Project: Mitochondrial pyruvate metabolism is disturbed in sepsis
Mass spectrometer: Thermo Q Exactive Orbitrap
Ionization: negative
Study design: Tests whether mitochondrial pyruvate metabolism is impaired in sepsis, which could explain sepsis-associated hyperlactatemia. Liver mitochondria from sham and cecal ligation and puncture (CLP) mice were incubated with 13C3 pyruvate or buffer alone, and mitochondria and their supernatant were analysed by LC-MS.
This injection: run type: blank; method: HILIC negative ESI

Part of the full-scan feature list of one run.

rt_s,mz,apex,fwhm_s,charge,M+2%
1950,297.278,9.0e5,18,1,-
1951,85.029,8.1e5,3,-,-
1951,469.437,1.1e6,13,1,-
1951,393.293,7.5e5,7,-,-
1951,147.030,4.2e5,9,-,-
1952,433.356,8.6e5,17,1,32
1952,536.443,5.6e5,16,1,-
1952,212.080,5.1e5,11,-,-
1952,459.407,3.8e5,17,-,-
1952,269.248,3.8e6,16,1,-
1952,443.385,7.0e5,46,-,-
1952,473.396,3.7e5,20,-,-
1953,299.269,9.9e5,18,-,-
1953,377.271,2.0e6,238,-,-
1953,325.321,7.3e5,17,1,-
1954,346.285,1.6e6,5,-,-
1954,85.029,7.3e5,2,-,-
1954,393.293,6.4e5,2,-,-
1955,457.400,9.3e6,18,1,-
1955,456.424,5.0e5,17,-,-
1955,820.595,4.0e5,129,-,-
1956,407.309,4.0e5,12,-,-
1956,441.333,3.1e5,20,-,-
1957,455.421,1.8e6,16,-,-
1957,85.029,8.5e5,4,-,-
1957,393.293,7.1e5,3,-,-
1959,346.284,1.7e6,5,-,-
1959,469.401,1.2e6,14,1,-
1959,329.198,6.9e5,16,-,-
1959,212.070,6.4e5,6,-,-
1960,534.464,8.3e5,17,1,-
1960,393.292,6.0e5,5,-,-
1960,353.315,4.4e6,16,1,-
1960,415.305,3.5e5,14,-,-
1960,504.430,3.2e5,22,-,-
1961,469.265,4.0e5,213,-,-
1962,161.046,1.3e7,7,-,-
1962,346.284,1.9e6,2,-,-
1962,85.029,7.7e5,4,-,-
1962,98.061,6.2e5,24,-,-
1962,540.365,4.5e5,21,-,-
1962,339.300,1.1e6,50,1,-
1962,514.459,4.0e5,37,-,-
1963,487.375,1.1e6,22,1,-
1963,383.326,4.7e5,22,-,-
1963,539.370,5.7e5,16,-,-
1963,147.030,4.2e5,11,-,-
1963,407.309,3.6e5,9,-,-
1963,537.347,3.1e5,90,-,-
1964,323.305,7.6e5,23,1,-
1964,515.343,7.3e5,22,-,-
1964,553.386,1.8e6,24,1,-
1965,454.353,5.7e5,30,-,-
1966,341.315,7.8e5,18,-,-
1966,212.080,6.0e5,31,-,-
1966,609.321,5.4e5,18,1,-
1966,432.384,1.0e6,17,1,-
1966,393.293,6.7e5,7,-,-
1967,394.331,9.3e5,14,1,-
1967,407.309,4.2e5,6,-,-
1969,393.292,6.8e5,6,-,-
1969,820.639,3.4e5,116,-,-
1970,161.046,1.2e7,6,-,-
1970,85.029,8.6e5,12,-,-
1970,407.309,4.1e5,6,-,-
1971,415.353,4.0e5,28,-,-
1971,346.285,1.8e6,10,-,-
1972,705.552,9.1e5,80,-,-
1972,537.391,4.3e6,22,1,6
1972,513.346,2.6e6,22,1,-
1972,75.009,2.1e6,21,-,-
1972,507.372,8.8e5,130,-,-
1972,637.418,3.7e5,108,-,-
1973,455.384,7.5e6,19,1,4
1973,463.327,4.6e6,167,-,-
1973,431.340,2.0e6,15,1,36
1974,395.363,5.7e6,16,1,-
1974,212.070,6.8e5,17,-,-
1974,792.574,3.1e5,184,1,-
1975,335.269,1.2e6,27,1,-
1975,464.332,1.0e6,103,-,-
1975,403.306,1.1e6,84,-,-
1975,378.336,1.1e6,19,1,-
1975,469.364,7.4e5,20,-,-
1975,465.324,3.8e5,85,-,-
1976,438.358,3.4e6,18,1,-
1976,393.293,6.6e5,7,-,-
1977,212.070,6.7e5,4,-,-
1977,147.030,4.3e5,18,-,-
1979,345.281,9.7e6,179,1,2
1979,457.364,6.4e5,29,-,-
1979,519.390,3.3e5,93,-,-
1980,445.353,4.0e6,117,1,8
1980,697.438,1.4e6,146,-,-
1980,819.593,1.4e6,125,-,-
1980,568.506,8.0e5,14,1,-
1980,407.300,6.3e5,247,-,-
1980,819.636,5.6e5,109,-,-
1980,465.406,4.7e5,15,-,-
1981,706.555,4.7e5,71,-,-
1982,75.009,2.0e6,6,-,-
1982,313.077,7.0e5,13,-,-
1982,407.309,3.8e5,5,-,-
1983,165.041,4.3e5,15,-,-
1983,85.029,8.0e5,8,-,-
1983,212.080,6.9e5,16,-,-
1983,212.070,6.4e5,4,-,-
1984,279.243,1.2e6,31,1,-
1984,393.293,7.2e5,7,-,-
1985,597.368,7.5e5,154,-,-
1985,346.285,1.7e6,7,-,-
1985,698.440,7.0e5,128,-,-
1985,527.407,3.5e5,20,-,-
1986,85.029,8.7e5,9,-,-
1986,533.370,3.7e5,78,-,-
1986,424.389,9.4e5,19,1,-
1986,407.309,3.7e5,12,-,-
1987,818.589,2.5e6,186,-,-
1987,212.070,6.5e5,12,-,-
1987,364.263,6.2e5,106,-,-
1987,484.411,3.2e5,28,-,-
1989,469.437,1.5e6,17,-,-
1989,845.608,3.8e5,157,-,-
1990,393.293,6.3e5,4,-,-
1990,470.440,4.7e5,18,-,-
1992,147.030,4.4e5,7,-,-
1993,393.292,7.8e5,11,-,-
1993,471.380,4.6e5,14,-,-
1993,600.532,4.0e5,116,-,-
1993,492.405,7.7e5,17,-,-
1993,844.605,7.2e5,124,-,-
1993,556.470,5.5e5,51,-,-
1993,523.412,3.5e5,80,-,-
1994,346.285,1.7e6,12,1,-
1994,407.309,4.0e5,10,-,-
1994,527.462,3.2e5,41,-,-
1994,411.358,4.1e5,14,-,-
1994,214.079,3.8e5,275,-,-
1995,212.080,5.8e5,18,-,-
1997,147.030,4.7e5,5,-,-
1997,675.390,4.4e5,29,-,-
1997,283.253,1.2e6,11,-,-
1997,85.029,8.2e5,5,-,-
1997,283.248,5.2e5,10,-,-
1997,502.414,4.5e5,18,-,-
1998,466.437,3.8e5,18,-,-
1998,508.349,7.4e5,38,-,-
1998,445.316,3.1e5,16,-,-
1999,615.539,6.4e6,18,1,-
1999,807.601,6.2e5,18,1,-
1999,442.389,3.9e5,17,-,-
1999,365.266,1.6e6,20,-,-
1999,589.518,7.2e5,15,1,-
1999,687.578,5.0e5,15,1,-
1999,921.685,3.9e5,15,1,-
2000,567.536,4.2e6,14,1,9
2000,393.266,8.5e5,17,1,-
2000,213.074,7.0e5,147,-,-
2000,70.818,4.5e5,17,-,-
2000,379.250,4.0e5,19,-,-
2001,161.046,1.3e7,11,-,-
2001,729.624,2.6e6,18,1,12
2001,629.554,2.2e6,17,1,10
2001,673.394,9.8e5,41,1,-
2001,483.327,9.5e5,40,1,-
2001,329.268,9.2e5,17,1,-
2001,482.334,7.5e5,24,-,-
2001,319.239,7.3e5,15,-,-
2001,147.030,5.6e5,5,-,-
2001,343.283,5.6e5,15,-,-
2001,631.347,3.1e5,70,-,-
2001,85.029,8.6e5,3,-,-
2001,105.019,3.8e5,9,-,-
2001,486.391,3.6e5,21,-,-
2002,526.459,9.3e5,41,-,-
2002,407.282,3.1e5,18,-,-
2002,213.078,9.3e6,359,-,-
2002,346.284,1.5e6,10,-,-
2002,283.274,7.0e5,14,-,-
2002,210.059,4.6e5,227,-,-
2002,407.309,4.2e5,8,-,-
2002,463.389,4.1e5,40,-,-
2002,382.262,3.7e5,18,-,-
2003,347.278,3.5e5,124,-,-
2003,573.324,3.2e5,20,-,-
2003,116.921,4.2e6,77,-,-
2003,309.290,3.9e5,32,-,-
2004,393.293,6.0e5,10,-,-
2005,283.255,1.7e6,11,-,-
2005,366.269,4.0e5,19,-,-
2006,393.293,6.0e5,12,-,-
2006,323.294,5.4e5,20,-,-
2006,215.074,5.4e5,241,-,-
2006,147.030,3.6e5,3,-,-
2007,85.029,8.6e5,12,-,-
2007,284.260,4.8e5,5,-,-
2007,491.359,6.9e5,130,-,-
2007,214.081,5.6e5,144,-,-
2009,214.070,3.9e6,353,-,-
2009,429.369,1.5e6,30,1,-
2010,161.045,1.2e7,9,-,-
2011,369.347,4.2e5,27,-,-
2012,407.309,3.6e5,11,-,-
2013,212.080,6.0e5,16,-,-
2013,141.001,3.3e5,233,-,-
2014,408.395,3.2e5,25,-,-
2014,346.284,1.6e6,6,-,-
2015,529.478,7.5e5,51,-,-
2015,568.506,7.6e5,20,-,-
2017,212.070,6.8e5,5,-,-
2018,212.070,6.6e5,10,-,-
2018,147.030,4.2e5,6,-,-
2020,528.474,2.2e6,51,-,-
2020,212.070,7.2e5,17,-,-
2020,393.293,6.4e5,14,-,-
2020,509.432,5.1e5,27,1,-
2020,161.046,1.2e7,6,-,-
2021,407.309,3.6e5,22,-,-
2021,212.070,6.3e5,21,-,-
2022,504.430,4.5e5,53,1,-
2022,672.506,5.7e5,50,-,-
2023,393.293,5.1e5,9,-,-
2025,212.080,5.6e5,19,-,-
2025,468.453,5.5e5,44,1,-
2025,147.030,4.4e5,5,-,-
2026,311.294,4.6e5,28,-,-
2028,129.019,6.7e5,7,-,-
2028,367.356,3.7e5,37,-,-
2028,392.363,3.5e5,20,-,-
2029,452.385,6.1e5,32,1,-
2029,393.292,4.9e5,9,-,-
2030,123.012,1.9e6,212,-,-
2031,492.405,6.2e5,20,-,-
2032,129.019,6.4e5,3,-,-
2032,147.030,5.1e5,4,-,-
2033,564.475,5.6e5,39,-,-
2034,579.494,4.1e5,38,-,-
2035,112.002,6.1e5,294,-,-
2035,183.033,4.0e5,295,-,-
2036,578.491,1.0e6,38,-,-
2038,393.294,3.3e5,14,-,-
2039,129.019,7.4e5,9,-,-
2039,147.030,5.0e5,5,-,-
2041,130.944,1.1e7,5,-,-
2042,141.017,1.0e7,2,-,-
2043,408.347,4.2e5,18,1,-
2044,147.030,5.0e5,4,-,-
2044,141.017,1.2e7,6,-,-
2044,212.080,4.9e5,11,-,-
2045,161.046,1.2e7,7,-,-
2047,542.454,4.7e5,23,-,-
2048,141.056,4.8e5,6,-,-
2048,212.070,6.8e5,22,-,-
2050,161.046,1.3e7,3,-,-
2052,130.944,1.1e7,9,-,-
2052,147.030,5.4e5,10,-,-
2054,240.124,3.6e5,21,-,-
2055,145.014,4.5e5,41,-,-
2056,169.051,3.1e5,152,-,-
2058,124.007,3.7e5,28,-,-
2059,96.960,1.2e6,33,-,-
2059,236.971,8.8e5,45,-,-
2060,174.113,5.1e5,46,-,-
2062,130.944,1.1e7,7,-,-
2062,94.981,7.4e5,40,-,-
2062,318.227,5.1e5,55,1,-
2062,212.070,4.0e5,28,-,-
2062,234.975,2.3e6,49,-,-
2064,130.087,3.9e5,30,-,-
2065,186.973,5.3e5,24,-,-
2065,302.232,5.1e5,44,-,-
2065,308.146,4.5e5,36,-,-
2065,147.030,4.5e5,5,-,-
2067,212.080,4.8e5,29,-,-
2067,176.984,4.5e5,17,-,-
2068,116.929,4.9e6,12,-,-
2068,172.958,5.4e5,16,-,-
2068,240.121,3.4e5,21,-,-
2070,99.009,9.3e5,188,-,-
2071,141.014,4.8e5,8,-,-
2071,100.934,5.8e6,95,-,-
2071,157.012,6.0e5,27,-,-
2071,183.027,6.0e5,25,-,-
2071,171.027,5.3e5,26,-,-
2071,204.970,4.9e5,10,-,-
2072,116.929,4.5e6,50,-,-
2072,113.022,3.8e6,38,-,-
2072,181.009,2.7e6,18,1,-
2072,99.006,1.3e6,30,-,-
2072,185.043,1.2e6,28,-,-
2072,246.980,8.7e5,10,-,-
2072,169.012,7.4e5,25,-,-
2072,166.994,5.3e5,13,-,-
2072,218.986,4.4e5,10,-,-
2072,221.001,3.8e5,9,-,-
2073,210.999,1.3e6,62,-,-
2073,275.009,3.2e5,8,-,-
2074,235.017,7.4e5,10,-,-
2074,166.014,3.7e5,51,-,-
2074,139.040,3.3e5,33,-,-
2075,127.001,1.1e7,10,-,-
2075,251.050,1.1e6,21,-,-
2075,317.019,6.8e5,9,-,-
2075,288.988,4.3e5,8,-,-
2075,155.033,4.2e5,29,-,-
2076,87.045,1.3e7,13,-,-
2076,169.048,3.6e6,31,1,-
2076,303.004,1.3e6,8,-,-
2076,116.972,8.7e5,22,-,-
2076,263.011,5.0e6,13,1,-
2076,277.027,1.5e6,12,1,-
2076,248.996,1.1e6,11,-,-
2076,385.006,5.8e5,9,-,-
2076,194.988,3.3e5,19,-,-
2076,212.070,3.2e5,27,-,-
2076,328.983,3.2e5,11,-,-
2077,345.013,5.2e6,10,1,-
2077,209.004,2.9e6,23,1,-
2077,427.018,2.1e6,10,1,-
2077,330.998,1.6e6,9,-,-
2077,485.024,9.9e5,10,-,-
2077,333.053,9.6e5,14,-,-
2077,413.002,7.4e5,9,-,-
2077,415.056,6.9e5,10,-,-
2077,443.013,3.8e5,7,-,-
2077,127.001,1.2e7,12,1,-
2077,537.016,6.6e5,16,-,-
2077,509.022,6.3e5,10,-,-
2077,359.029,5.1e5,10,-,-
2077,276.991,4.8e5,18,-,-
2077,403.020,3.9e5,11,-,-
2078,373.009,3.1e6,17,-,-
2078,143.991,4.3e5,30,-,-
2078,495.005,3.4e5,8,-,-
2078,471.008,3.1e5,9,-,-
2078,147.030,4.0e5,11,-,-
2079,497.060,3.9e5,12,-,-
2080,291.006,4.4e6,18,-,-
2080,551.032,2.4e6,14,1,-
2080,567.028,8.2e5,9,1,-
2080,374.012,3.2e5,16,-,-
2080,469.029,5.7e6,15,1,4
2080,455.013,1.5e6,15,-,-
2080,141.020,9.9e5,5,-,-
2080,633.035,9.1e5,13,1,-
2080,649.030,4.4e5,12,-,-
2080,358.993,4.0e5,17,-,-
2080,619.020,3.2e5,13,-,-
2081,715.037,5.2e5,14,1,-
2082,224.023,1.7e6,20,1,-
2082,113.993,3.3e5,27,-,-
2082,292.010,3.5e5,16,-,-
2084,142.020,6.6e6,28,1,-
2084,143.021,1.3e6,25,-,-
2084,127.997,6.1e5,27,-,-
2088,127.001,9.9e6,9,-,-
2091,87.045,1.1e7,12,-,-
2092,402.999,4.0e5,16,-,-
2094,320.995,5.2e5,23,-,-
2095,299.005,1.6e6,5,-,-
2096,130.944,7.8e6,10,1,-
2097,365.030,1.6e6,17,1,15
2097,462.088,9.2e5,18,1,-
2097,447.034,7.0e5,20,-,-
2097,460.073,3.4e5,17,-,-
2097,351.014,3.4e5,19,-,-
2098,283.027,4.7e6,20,1,14
2098,174.002,4.6e5,17,-,-
2099,202.029,1.2e6,20,-,-
2100,130.944,7.6e6,47,-,-
2100,147.030,3.7e5,18,-,-
2100,343.035,3.1e5,17,-,-
2101,156.991,2.1e6,45,-,-
2101,269.012,7.2e5,21,-,-
2103,187.010,1.4e6,23,1,-
2103,381.008,1.0e6,28,1,-
2103,463.011,3.5e5,22,-,-
2103,141.020,5.2e5,12,-,-
2103,173.104,4.7e5,31,-,-
2103,236.992,3.4e5,24,-,-
2104,221.957,3.6e5,7,-,-
2107,299.005,4.2e6,33,1,-
2107,284.989,5.5e5,35,-,-
2108,359.013,6.4e5,19,-,-
2108,481.982,3.3e5,45,-,-
2108,189.979,1.1e6,35,-,-
2110,189.008,6.5e5,30,-,-
2110,399.978,5.3e5,85,-,-
2111,220.995,6.6e5,36,-,-
2111,398.981,5.5e5,70,-,-
2111,314.977,1.0e6,31,-,-
2112,303.985,4.1e5,24,-,-
2112,204.955,3.2e5,29,-,-
2112,374.991,7.6e5,29,-,-
2114,235.998,1.6e6,26,-,-
2115,263.993,4.2e6,28,-,-
2115,207.967,1.6e6,31,-,-
2115,99.009,7.9e5,8,-,-
2115,376.986,3.4e5,25,-,-
2117,221.983,2.8e6,28,-,-
